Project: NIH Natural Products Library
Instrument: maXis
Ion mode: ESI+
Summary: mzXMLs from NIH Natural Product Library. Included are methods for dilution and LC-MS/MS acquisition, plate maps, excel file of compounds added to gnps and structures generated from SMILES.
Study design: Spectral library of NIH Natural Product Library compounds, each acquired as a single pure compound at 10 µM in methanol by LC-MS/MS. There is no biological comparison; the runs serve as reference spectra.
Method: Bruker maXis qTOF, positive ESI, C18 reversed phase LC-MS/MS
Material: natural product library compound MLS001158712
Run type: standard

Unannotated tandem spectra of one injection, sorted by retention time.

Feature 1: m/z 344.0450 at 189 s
109.0421 (100), 127.0906 (53), 175.9071 (46), 176.9354 (38), 130.0265 (36), 134.9909 (32), 227.8475 (27), 250.0981 (24)

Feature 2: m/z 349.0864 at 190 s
239.0770 (100), 136.9751 (82), 297.8905 (82), 249.0604 (75), 248.1285 (73), 280.9294 (71), 176.0390 (69), 154.9995 (60), 131.0497 (55), 321.3749 (33), 131.1226 (22), 289.3377 (9)

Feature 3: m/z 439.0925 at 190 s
112.0743 (100), 308.1750 (85), 201.9935 (62), 391.2346 (53), 309.1731 (52), 157.0629 (47), 295.1830 (46), 365.0033 (44), 335.1160 (42), 374.1706 (42), 437.2468 (41), 283.1856 (38), 314.1588 (38), 346.1427 (38), 256.1331 (37), 213.0508 (34), 183.1063 (33), 372.8321 (32), 217.0932 (31), 224.9606 (22), 316.0914 (22), 437.4117 (10)

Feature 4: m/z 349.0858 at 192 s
144.0761 (100), 105.0740 (95), 207.9802 (88), 230.9463 (78), 166.0168 (71), 232.9164 (69), 325.7713 (67), 256.8471 (66), 232.1061 (59), 265.0872 (57), 194.9144 (50), 282.9546 (28), 328.8427 (21), 197.7701 (19), 202.2425 (9), 276.0802 (9)

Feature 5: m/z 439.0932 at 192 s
437.2264 (100), 418.1768 (46), 314.1447 (45), 140.9991 (44), 347.1914 (42), 391.2150 (40), 130.0650 (35), 307.8971 (35), 330.8379 (34), 346.1983 (34), 346.1242 (32), 183.1171 (30), 102.9529 (28), 113.0795 (23), 276.9242 (23), 266.0635 (21), 101.0634 (20), 282.9915 (14)

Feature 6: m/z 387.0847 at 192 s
150.0867 (100), 294.1308 (50), 239.1540 (47), 95.0492 (43), 209.1065 (43), 220.0947 (43), 265.1294 (43), 252.1228 (41), 178.0889 (40), 144.0809 (38), 201.0950 (38), 160.0719 (37), 246.1168 (36), 372.8859 (36), 267.1457 (34), 213.1031 (30), 285.1685 (28), 222.0981 (27), 385.2817 (23), 251.1094 (21), 220.1390 (9)

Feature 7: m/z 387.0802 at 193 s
252.1245 (100), 150.0909 (58), 98.0569 (55), 109.0629 (55), 134.0929 (51), 131.0725 (50), 132.0450 (50), 284.0774 (50), 192.1044 (49), 352.1974 (49), 130.0624 (48), 279.0380 (48), 184.1069 (47), 214.0893 (47), 121.0655 (46), 262.9143 (46), 253.1257 (45), 119.0828 (44), 160.0726 (44), 161.0716 (44), 267.1376 (43), 104.0301 (41)

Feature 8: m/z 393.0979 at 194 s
150.0129 (100), 149.0181 (74), 131.1751 (71), 110.9688 (66), 289.1178 (62), 344.9368 (51), 280.9429 (49), 313.2037 (49), 304.2968 (46), 364.9807 (43), 169.8779 (41), 323.8990 (39), 316.3145 (25), 238.2931 (16), 136.9717 (8), 187.8143 (8)

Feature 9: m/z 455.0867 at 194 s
391.2151 (100), 167.0760 (66), 238.1536 (49), 453.2362 (43), 181.9851 (34), 313.1298 (34), 301.9371 (32), 196.0777 (31), 112.0828 (30), 392.1064 (29), 182.1221 (28), 398.7899 (27), 109.0431 (26), 167.1265 (25), 375.0221 (25), 449.0264 (25), 210.1270 (24), 114.0870 (24), 183.1145 (24), 209.1271 (24), 140.0130 (23), 153.0975 (23)

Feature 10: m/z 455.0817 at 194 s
391.2132 (100), 238.1598 (52), 392.2154 (48), 210.1208 (34), 112.0766 (32), 182.1265 (31), 139.0845 (26), 238.1192 (24), 177.1023 (21), 212.2670 (21), 319.6897 (18), 155.1145 (18), 285.8916 (18), 382.7935 (18), 195.1109 (18), 109.0450 (17), 117.0567 (17), 224.0065 (17), 167.1188 (17), 211.1147 (17), 167.0832 (16), 282.8878 (16)

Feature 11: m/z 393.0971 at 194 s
149.0229 (100), 356.1672 (100), 207.0284 (98), 203.9642 (88), 178.9052 (76), 239.0925 (73), 259.1265 (69), 246.0388 (67), 265.0873 (65), 202.8742 (51), 266.9896 (35), 331.2038 (29), 181.0493 (24), 311.9897 (24)

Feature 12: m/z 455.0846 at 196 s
391.2158 (100), 109.0471 (36), 392.2144 (31), 132.0678 (24), 147.0536 (22), 167.0808 (21), 256.9300 (19), 168.0901 (18), 275.1209 (18), 266.1414 (17), 389.2295 (17), 224.0719 (17), 415.8600 (17), 197.1044 (17), 361.9828 (17), 238.1508 (16), 254.1557 (16), 98.9853 (16), 182.1246 (16), 314.0389 (16), 394.9913 (16), 135.0671 (15)

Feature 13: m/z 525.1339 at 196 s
463.2355 (100), 259.9086 (91), 178.0809 (84), 323.2186 (76), 105.0699 (74), 350.2017 (74), 238.1148 (72), 279.2307 (72), 341.9343 (67), 493.2990 (67), 387.0024 (64), 238.1541 (60), 462.2405 (60), 331.1638 (59), 417.2899 (59), 248.9223 (55), 284.1409 (53), 210.8054 (21)

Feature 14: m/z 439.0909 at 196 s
437.2345 (100), 353.6815 (21), 112.0748 (19), 436.9165 (18), 241.0104 (16), 256.1076 (16), 106.0453 (15), 146.9981 (15), 213.0698 (14), 301.1593 (14), 209.8903 (14), 284.1208 (14), 419.3130 (14), 308.1671 (13), 157.0854 (13), 168.0875 (13), 210.1355 (13), 397.2570 (13), 166.0860 (12), 185.0694 (12), 152.0379 (12), 238.1516 (12)

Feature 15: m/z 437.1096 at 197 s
213.0690 (100), 352.1709 (56), 324.0957 (55), 147.0559 (51), 290.9003 (51), 306.8990 (51), 152.1091 (48), 308.1724 (48), 163.0096 (45), 112.0783 (44), 189.0791 (43), 397.6894 (42), 130.8333 (41), 185.0637 (41), 313.2175 (41), 284.1126 (41), 157.0779 (39), 131.0257 (38), 371.8718 (37), 214.0658 (36), 187.0593 (35), 251.0778 (35)

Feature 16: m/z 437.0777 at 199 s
213.0667 (100), 185.0743 (95), 284.1045 (53), 143.0793 (36), 332.9954 (34), 109.0504 (33), 222.9086 (33), 224.1494 (32), 357.2915 (32), 257.1183 (32), 334.9631 (32), 308.1846 (30), 122.0485 (30), 156.1166 (30), 256.1059 (30), 214.0659 (29), 102.0341 (28), 409.1823 (26), 221.0997 (24), 235.8904 (23), 302.3487 (23), 99.0626 (23)

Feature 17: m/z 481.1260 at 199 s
261.1648 (100), 256.7323 (87), 236.9737 (81), 295.1933 (77), 198.0052 (73), 376.8781 (69), 159.9923 (63), 219.0006 (60), 325.9402 (54), 98.8923 (44), 448.3560 (42), 173.9171 (15)

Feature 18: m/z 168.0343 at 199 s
109.0442 (100), 143.4867 (62), 110.0482 (54), 128.9891 (41)

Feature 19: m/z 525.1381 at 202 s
316.0810 (100), 483.1631 (93), 212.9696 (80), 286.0095 (77), 433.4583 (73), 201.9286 (66), 304.8665 (64), 229.9283 (63), 433.8852 (63), 339.2203 (59), 329.8940 (50), 316.8387 (43), 523.2697 (43), 386.3140 (41), 122.0573 (39), 231.0947 (39), 374.8064 (37), 328.9837 (25), 139.0867 (23), 413.9307 (23), 518.0969 (20), 250.8605 (18)

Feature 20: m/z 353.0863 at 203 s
144.0797 (100), 143.0722 (34), 264.0967 (19), 162.0937 (18), 156.0644 (18), 109.0296 (17), 229.1292 (17), 167.0751 (16), 234.0844 (16), 145.0803 (16), 271.8867 (16), 327.1487 (16), 178.0905 (15), 265.0906 (15), 129.0524 (14), 176.9911 (14), 210.1075 (14), 217.9362 (14), 144.1120 (13), 162.9513 (13), 222.1160 (13), 120.0799 (13)

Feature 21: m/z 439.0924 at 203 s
184.1204 (100), 112.0796 (99), 391.2068 (55), 308.1813 (53), 166.0810 (42), 167.1188 (40), 180.7923 (39), 437.2426 (39), 250.9613 (38), 169.9298 (36), 377.2531 (36), 297.0806 (32), 331.2074 (32), 392.2204 (31), 249.0072 (26), 302.2934 (26), 238.1303 (25), 374.2632 (25), 309.1732 (21), 408.4863 (18), 312.3273 (5)

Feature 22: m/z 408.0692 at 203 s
241.0800 (100), 392.1763 (45), 186.1189 (38), 323.2250 (37), 255.1086 (34), 283.1054 (34), 336.8893 (34), 242.0893 (33), 255.2485 (30), 331.2074 (30), 340.1624 (28), 360.2471 (28), 274.9769 (28), 228.1060 (27), 253.9180 (25), 158.8791 (24), 156.9458 (22), 341.1584 (22), 284.1008 (17), 341.2246 (13), 230.9585 (7), 353.8165 (4)

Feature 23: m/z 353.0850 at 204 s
144.0803 (100), 143.0686 (60), 178.0836 (44), 208.8940 (32), 112.0132 (31), 143.9663 (28), 169.0954 (28), 118.0666 (27), 170.0958 (27), 117.9045 (26), 271.2078 (26), 142.0788 (25), 121.0238 (25), 145.0802 (25), 265.0950 (25), 155.0690 (24), 171.0993 (24), 260.8112 (24), 128.0618 (23), 144.1215 (23), 249.1234 (23), 147.0609 (23)

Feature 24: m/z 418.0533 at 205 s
265.0838 (100), 113.0840 (75), 149.0151 (54), 352.1263 (49), 112.0764 (47), 129.9856 (45), 415.7953 (45), 237.0902 (44), 256.2606 (43), 129.0208 (42), 316.9732 (42), 179.9770 (38), 289.0873 (38), 273.0003 (37), 171.1487 (36), 268.1095 (34), 208.1209 (33), 291.0805 (31), 266.0786 (28), 363.1616 (28), 302.1723 (27), 350.1304 (27)

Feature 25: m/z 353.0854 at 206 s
144.0811 (100), 178.0839 (20), 170.0942 (17), 145.0864 (14), 260.0051 (12), 295.1217 (12), 114.1508 (12), 336.1774 (12), 165.0720 (12), 169.0773 (11), 171.1488 (11), 214.0194 (11), 263.1596 (11), 108.0799 (10), 182.0935 (10), 161.0868 (10), 102.9247 (10), 157.0905 (10), 232.1124 (10), 328.3739 (10), 167.0751 (10), 250.1132 (10)

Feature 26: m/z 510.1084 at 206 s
183.1113 (100), 112.0756 (95), 379.2125 (71), 140.0691 (43), 143.0801 (33), 254.1441 (33), 380.2125 (27), 266.1543 (25), 463.2603 (23), 197.1081 (22), 224.1347 (22), 110.0879 (21), 267.1486 (20), 104.0516 (18), 112.0449 (18), 109.0421 (17), 141.0724 (17), 447.1517 (17), 227.1392 (16), 346.3689 (16), 135.0649 (15), 184.1178 (15)

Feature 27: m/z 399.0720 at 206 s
104.0524 (100), 175.0883 (74), 110.0608 (59), 250.1454 (53), 115.0798 (51), 109.0434 (50), 130.0724 (48), 110.0441 (47), 177.9111 (47), 132.0633 (46), 223.1168 (44), 152.0851 (42), 176.0892 (42), 197.0459 (41), 241.9229 (40), 197.1061 (39), 158.0635 (38), 209.9914 (38), 156.0595 (37), 179.9317 (37), 315.2253 (37), 198.1034 (36)

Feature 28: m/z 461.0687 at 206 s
219.9383 (100), 233.1080 (100), 274.9143 (100), 332.8721 (98), 232.9166 (92), 182.8964 (91), 265.0032 (91), 383.3545 (89), 142.0551 (74), 240.9581 (72), 413.8335 (72), 175.0872 (68), 215.0251 (68), 314.0391 (62), 157.0531 (58), 250.1706 (57), 224.1317 (55), 358.0031 (49), 235.8373 (23), 333.0101 (19), 264.9805 (17), 271.7555 (9)

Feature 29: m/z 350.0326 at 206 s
144.0804 (100), 127.0526 (45), 143.0698 (32), 255.1214 (27), 155.0715 (24), 145.0617 (24), 117.0675 (23), 159.0824 (23), 135.0881 (22), 209.0753 (21), 254.1242 (21), 178.0890 (20), 195.0618 (20), 210.1068 (19), 267.1068 (19), 265.1049 (18), 199.1103 (17), 248.0968 (17), 154.0669 (17), 208.1066 (17), 261.1231 (16), 321.1647 (15)

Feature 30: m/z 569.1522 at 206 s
246.0358 (100), 183.1099 (95), 142.0646 (80), 277.0369 (74), 484.1522 (74), 352.8443 (72), 393.8177 (69), 243.0262 (66), 399.1041 (64), 528.9897 (61), 466.8583 (59), 273.0563 (57), 316.0633 (57), 235.0873 (54), 333.1300 (51), 342.8885 (51), 310.9361 (49), 419.1157 (49), 411.0123 (39), 187.1140 (31), 448.0486 (26), 342.0745 (20)

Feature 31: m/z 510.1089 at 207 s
183.1116 (100), 379.2136 (84), 112.0752 (75), 140.0694 (41), 254.1507 (38), 268.1411 (34), 197.1087 (27), 122.0618 (24), 129.1019 (22), 139.0891 (22), 226.1537 (21), 109.0423 (21), 238.1672 (20), 380.2180 (20), 314.1485 (19), 266.1438 (18), 385.1905 (18), 381.2205 (17), 143.0813 (16), 224.1347 (15), 246.2013 (15), 112.0512 (14)

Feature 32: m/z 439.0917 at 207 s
112.0757 (100), 308.1769 (63), 183.1118 (27), 391.2092 (19), 104.0538 (17), 197.1080 (17), 113.0763 (15), 152.0822 (15), 309.1752 (14), 184.1151 (13), 109.0445 (11), 198.1191 (11), 139.0891 (11), 310.1820 (11), 156.1266 (10), 238.1512 (10), 158.0574 (10), 344.9295 (10), 207.1116 (9), 155.1151 (9), 167.0746 (9), 392.2162 (9)

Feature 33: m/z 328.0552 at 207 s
109.0436 (100), 130.0682 (69), 104.0523 (46), 152.0798 (39), 152.0970 (31), 197.1050 (26), 132.0537 (26), 104.1100 (25), 175.0852 (25), 109.0773 (25), 133.0464 (25), 127.0907 (24), 110.0484 (23), 153.0213 (23), 99.0526 (22), 141.0181 (19), 161.0894 (19), 214.0020 (19), 94.9465 (19), 227.0133 (19), 158.0173 (18), 105.0516 (18)

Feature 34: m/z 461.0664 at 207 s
291.8996 (100), 378.8127 (91), 339.2167 (85), 411.0851 (83), 320.9401 (79), 341.2284 (79), 457.7820 (72), 385.4187 (70), 114.0849 (68), 291.0874 (66), 222.1191 (64), 320.8652 (51), 424.1895 (34), 389.8898 (30), 384.2747 (11)

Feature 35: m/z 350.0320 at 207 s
144.0786 (100), 205.0858 (32), 210.1155 (31), 220.1123 (31), 234.8707 (31), 170.0570 (29), 252.1199 (29), 133.0142 (29), 158.9268 (29), 271.1391 (29), 231.8911 (28), 95.0493 (27), 132.9660 (27), 109.0255 (26), 193.0794 (26), 137.1384 (26), 145.0837 (25), 155.0740 (25), 237.0995 (25), 207.0886 (25), 219.0980 (24), 334.8104 (24)

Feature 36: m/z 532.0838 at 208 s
436.9918 (100), 448.1329 (96), 156.9559 (94), 306.1154 (87), 151.1265 (85), 163.8240 (83), 332.8540 (83), 398.9213 (81), 401.1983 (75), 415.2072 (75), 161.9874 (74), 430.1870 (74), 130.0651 (72), 338.0045 (68), 155.9799 (66), 131.9307 (64), 368.8541 (60), 413.1982 (60), 379.1731 (58), 462.1871 (58), 335.1528 (57), 341.2431 (57)

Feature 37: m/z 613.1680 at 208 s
199.0149 (100), 189.8601 (98), 453.5081 (86), 126.0719 (82), 140.1073 (78), 213.0510 (75), 156.8935 (71), 271.0014 (67), 445.3524 (55), 548.2176 (55), 353.1805 (53), 502.1532 (53), 461.1992 (51), 554.2314 (51), 442.9908 (49), 532.2126 (41), 416.1324 (31)

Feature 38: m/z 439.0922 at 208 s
112.0759 (100), 308.1768 (81), 197.1083 (28), 183.1125 (25), 104.0529 (22), 309.1774 (18), 109.0446 (16), 155.1187 (14), 391.2096 (14), 139.0837 (13), 113.0821 (9), 210.1218 (6), 235.1178 (6), 393.2082 (6), 104.0116 (5), 287.1719 (5), 134.0975 (5), 286.1440 (5), 152.0815 (5), 120.8750 (5), 111.0464 (4), 192.9079 (4)

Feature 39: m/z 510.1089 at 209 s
183.1120 (100), 379.2112 (92), 112.0753 (83), 155.1188 (34), 254.1504 (30), 380.2184 (29), 314.1506 (27), 184.1153 (22), 268.1427 (22), 143.0818 (18), 197.1082 (17), 104.0521 (16), 109.0448 (16), 463.2459 (16), 269.1515 (16), 381.2236 (14), 209.0896 (14), 140.0694 (13), 115.0846 (13), 357.1914 (13), 126.0687 (12), 337.1888 (11)

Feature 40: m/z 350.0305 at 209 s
144.0798 (100), 265.0955 (41), 117.0696 (38), 180.0838 (29), 237.1025 (28), 263.0918 (26), 124.0398 (24), 205.0515 (23), 231.0613 (21), 231.1094 (21), 156.0868 (21), 238.9725 (21), 115.0264 (20), 170.1023 (20), 236.1076 (20), 190.0877 (19), 143.8732 (18), 129.0705 (17), 155.0723 (17), 168.0308 (17), 168.0824 (17), 222.1220 (16)

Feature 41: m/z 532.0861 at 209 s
134.9955 (100), 290.9923 (100), 314.8826 (100), 444.8525 (87), 524.0210 (83), 277.1230 (81), 323.8345 (79), 339.0260 (79), 440.9655 (77), 141.0842 (75), 269.1860 (74), 326.7097 (74), 379.1884 (70), 276.0969 (66), 357.0283 (64), 439.0410 (64), 358.8319 (62), 399.1676 (58), 453.9658 (57), 175.9942 (55), 380.1968 (55), 282.9346 (49)

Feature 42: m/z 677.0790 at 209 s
350.1303 (100), 543.1498 (12), 243.9327 (11), 351.1433 (10), 400.3614 (10), 262.9562 (10), 374.1131 (10), 347.9893 (10), 149.0102 (9), 380.9850 (9), 311.1782 (8), 352.1336 (8), 461.1777 (8), 345.8689 (8), 375.9207 (8), 454.8992 (8), 157.0680 (8), 243.1166 (8), 280.9663 (8), 524.0118 (7), 548.2034 (7), 617.8788 (7)

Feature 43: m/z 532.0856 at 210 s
461.1905 (100), 297.0839 (89), 337.1559 (82), 253.0782 (80), 346.1502 (78), 380.2083 (75), 249.0166 (72), 253.0465 (72), 150.9650 (66), 523.9662 (66), 232.0152 (58), 379.1729 (54), 517.2725 (54), 141.1788 (51), 308.1696 (51), 495.1885 (51), 483.1716 (48), 219.0507 (46), 482.6642 (46), 193.9071 (45), 281.9478 (43), 232.9408 (42)

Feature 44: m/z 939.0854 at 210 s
501.1368 (100), 502.1353 (82), 348.0764 (38), 503.1331 (32), 376.0732 (32), 439.2149 (26), 350.0827 (17), 505.1589 (16), 351.0838 (14), 461.1935 (14), 302.0789 (14), 308.1857 (14), 378.0774 (14), 165.9767 (11), 463.2228 (11), 216.0623 (11), 309.1767 (10), 370.0589 (10), 400.7756 (10), 502.0280 (10), 473.3524 (10), 372.0985 (9)

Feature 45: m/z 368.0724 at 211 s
237.1481 (100), 196.0971 (58), 143.0745 (57), 265.1244 (53), 177.0307 (50), 112.0792 (48), 225.1070 (46), 233.0653 (46), 199.0878 (45), 109.0462 (43), 317.0051 (43), 247.0106 (41), 158.9242 (40), 210.0894 (39), 264.9901 (37), 160.0754 (35), 235.1238 (33), 203.1918 (32), 293.1759 (27), 307.0666 (24), 185.0587 (13)

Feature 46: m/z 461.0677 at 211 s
249.0893 (100), 251.0528 (95), 347.6553 (90), 200.9850 (86), 342.1112 (86), 113.0832 (84), 238.2439 (84), 201.9653 (81), 109.0442 (79), 266.0863 (78), 328.1466 (76), 146.0730 (74), 308.1418 (72), 221.0465 (71), 348.9814 (71), 126.9471 (69), 309.1242 (66), 313.0312 (64), 330.1595 (64), 369.1233 (64), 421.2513 (62), 304.9047 (59)

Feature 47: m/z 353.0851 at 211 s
144.0804 (100), 143.0722 (23), 170.0950 (16), 182.0895 (16), 178.0832 (16), 117.0672 (13), 145.0840 (13), 210.1115 (13), 265.0938 (12), 324.1498 (10), 167.0905 (10), 180.0615 (9), 157.0830 (9), 122.8811 (9), 249.0972 (9), 146.9595 (9), 167.0725 (9), 180.0918 (9), 246.1356 (9), 247.1295 (9), 240.1030 (8), 319.1467 (8)

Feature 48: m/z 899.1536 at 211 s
461.1976 (100), 462.2040 (32), 463.1935 (14), 461.1264 (7), 329.3122 (6), 481.1177 (6), 314.8296 (6), 462.1056 (6), 513.1482 (6), 464.1963 (5), 343.8768 (5), 445.3480 (5), 769.0349 (5), 315.0097 (5), 462.0756 (5), 396.8805 (5), 375.6583 (5), 458.8725 (5), 618.7994 (5), 415.0408 (5), 465.8138 (5), 259.0240 (5)

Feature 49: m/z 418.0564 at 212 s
265.0897 (100), 113.0821 (95), 178.0783 (56), 188.9151 (53), 114.0891 (52), 238.0903 (51), 267.0937 (48), 214.9142 (47), 112.0748 (46), 264.9416 (44), 350.1310 (42), 237.0903 (40), 265.9857 (37), 233.0714 (35), 328.7851 (35), 217.0054 (33), 266.0734 (32), 293.0840 (29), 305.9272 (29), 308.2885 (29), 144.0833 (28), 338.2093 (28)

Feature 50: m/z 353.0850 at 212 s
144.0801 (100), 143.0734 (20), 145.0835 (17), 265.1002 (11), 210.1154 (9), 218.0959 (8), 170.0949 (8), 182.0929 (8), 235.0875 (7), 158.0941 (7), 115.0557 (7), 192.0770 (6), 127.9584 (6), 156.0845 (5), 167.0868 (5), 168.0809 (5), 171.0995 (5), 257.2847 (5), 194.1077 (5), 264.1229 (5), 209.0926 (4), 119.0767 (4)

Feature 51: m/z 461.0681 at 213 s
299.1427 (100), 248.8973 (87), 303.9223 (85), 291.0910 (84), 176.0789 (76), 212.1950 (73), 229.8530 (68), 350.1725 (68), 365.0723 (66), 253.8389 (64), 418.2791 (64), 256.8347 (63), 288.8982 (61), 313.2006 (60), 264.1164 (58), 295.1083 (58), 323.0403 (58), 243.9737 (56), 263.0049 (52), 458.1528 (52), 364.3311 (34), 328.7349 (8)

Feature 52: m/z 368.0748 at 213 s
112.0770 (100), 237.1396 (81), 109.0438 (54), 151.0875 (51), 123.0445 (50), 181.0843 (46), 113.0796 (41), 245.1003 (41), 278.9282 (39), 323.1798 (39), 97.9684 (35), 145.0790 (35), 236.0436 (34), 104.0545 (33), 283.0923 (33), 320.1791 (33), 339.2211 (31), 183.0635 (29), 236.3005 (27), 352.1678 (27), 267.1916 (23), 261.9409 (21)

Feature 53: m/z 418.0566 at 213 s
113.0851 (100), 350.1304 (67), 194.9174 (47), 265.0821 (47), 350.1397 (47), 313.0773 (45), 301.9409 (43), 223.0813 (42), 271.1262 (41), 112.8829 (40), 162.0914 (40), 194.8702 (39), 112.0723 (38), 275.7930 (34), 197.0964 (32), 298.2140 (32), 170.0230 (31), 149.0225 (30), 280.1065 (29), 276.1137 (27), 293.0638 (25), 255.2392 (22)

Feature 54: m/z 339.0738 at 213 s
144.0812 (100), 166.1222 (68), 142.0719 (63), 145.0311 (58), 197.0154 (58), 255.1343 (52), 134.9379 (51), 163.1497 (47), 168.0749 (43), 96.9957 (35), 145.0838 (35), 209.1244 (34), 265.1039 (34), 208.0953 (33), 252.0979 (29), 230.7380 (5), 295.9910 (5)

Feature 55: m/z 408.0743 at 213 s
241.0852 (100), 341.1585 (36), 282.1120 (33), 340.1609 (30), 267.7840 (30), 195.0314 (29), 192.8833 (23), 141.0229 (21), 255.0922 (21), 257.1027 (21), 251.1477 (20), 242.0903 (18), 283.0988 (18), 265.0909 (15), 293.1661 (15), 181.1486 (14), 220.7451 (14), 363.2227 (14), 405.2270 (14), 219.1806 (13), 406.2412 (13), 194.1568 (12)

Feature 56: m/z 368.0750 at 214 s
112.0755 (100), 320.1762 (80), 237.1422 (71), 167.0804 (29), 238.1420 (24), 130.0379 (23), 109.0451 (23), 188.2156 (21), 191.1073 (20), 166.0760 (18), 235.1241 (18), 181.0736 (17), 261.1262 (17), 359.1566 (17), 268.1000 (17), 285.1454 (17), 324.1609 (17), 142.0684 (16), 250.9238 (16), 137.0872 (16), 220.0950 (16), 291.1420 (16)

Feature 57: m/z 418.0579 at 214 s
350.1330 (100), 113.0846 (78), 265.0859 (78), 125.0995 (54), 224.7670 (48), 213.7489 (45), 149.0225 (42), 266.0905 (39), 105.0354 (39), 249.9600 (39), 267.0907 (39), 203.0871 (38), 157.9074 (37), 323.2173 (36), 351.1287 (35), 239.0661 (34), 397.1545 (34), 324.1214 (31), 270.8542 (29), 112.0753 (27), 341.0595 (27), 235.0905 (26)

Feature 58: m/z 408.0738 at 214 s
241.0871 (100), 283.1015 (89), 213.0926 (48), 340.1513 (43), 168.1084 (32), 341.1505 (31), 170.0701 (27), 277.9389 (27), 107.1283 (26), 255.0999 (25), 341.1748 (24), 317.8600 (22), 282.1152 (22), 342.1447 (22), 284.1079 (21), 303.0520 (21), 263.8355 (20), 276.0575 (20), 263.1179 (19), 213.1383 (19), 242.0895 (18), 347.0955 (18)

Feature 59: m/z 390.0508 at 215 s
149.0239 (100), 147.9699 (39), 196.0388 (39), 235.2522 (39), 135.0095 (38), 307.6809 (37), 278.8820 (33), 313.2004 (30), 177.0971 (30), 253.0404 (29), 254.9022 (29), 319.3448 (29), 323.8705 (29), 331.1497 (25), 234.8891 (21), 386.6663 (18), 228.7649 (12)

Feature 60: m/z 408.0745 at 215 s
241.0871 (100), 340.1510 (96), 242.0904 (51), 283.1024 (43), 185.0952 (24), 177.9510 (23), 284.1044 (22), 183.1119 (22), 262.9270 (20), 339.8696 (20), 341.1539 (20), 372.0106 (19), 333.1083 (18), 109.0463 (17), 245.0784 (17), 282.1110 (17), 322.1500 (17), 230.0914 (16), 190.0494 (15), 255.0958 (15), 324.8061 (15), 213.1062 (14)

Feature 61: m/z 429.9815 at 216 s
353.1880 (100), 144.0783 (98), 297.0381 (98), 173.9908 (91), 299.0290 (89), 313.0349 (89), 329.0777 (83), 397.7258 (80), 146.0587 (78), 222.1221 (76), 304.0575 (76), 316.1302 (76), 298.0489 (74), 245.0940 (72), 178.0864 (69), 165.9785 (67), 281.0565 (67), 302.0687 (67), 353.4200 (67), 147.0851 (63), 148.9374 (63), 217.9888 (63)

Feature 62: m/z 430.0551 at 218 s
146.0568 (100), 119.9711 (64), 260.9207 (57), 199.0767 (52), 221.1029 (52), 223.1139 (52), 167.9707 (49), 254.9594 (46), 200.9541 (43), 254.8895 (41), 264.1260 (41), 240.1186 (39), 148.1176 (37), 153.0533 (36), 165.0823 (36), 165.9708 (36), 222.1103 (36), 399.2037 (35), 167.0932 (34), 250.0984 (32), 210.1127 (31), 185.0778 (29)

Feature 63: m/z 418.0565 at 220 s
113.0830 (100), 265.0872 (43), 112.0770 (41), 350.1387 (29), 178.0706 (20), 181.1236 (18), 266.1224 (18), 301.9444 (17), 258.9762 (16), 350.7687 (15), 111.9944 (15), 115.0928 (14), 197.0573 (14), 114.0914 (13), 251.0783 (13), 190.0797 (13), 222.1109 (12), 296.0801 (12), 237.0783 (12), 294.9750 (12), 294.0787 (11), 266.0934 (11)
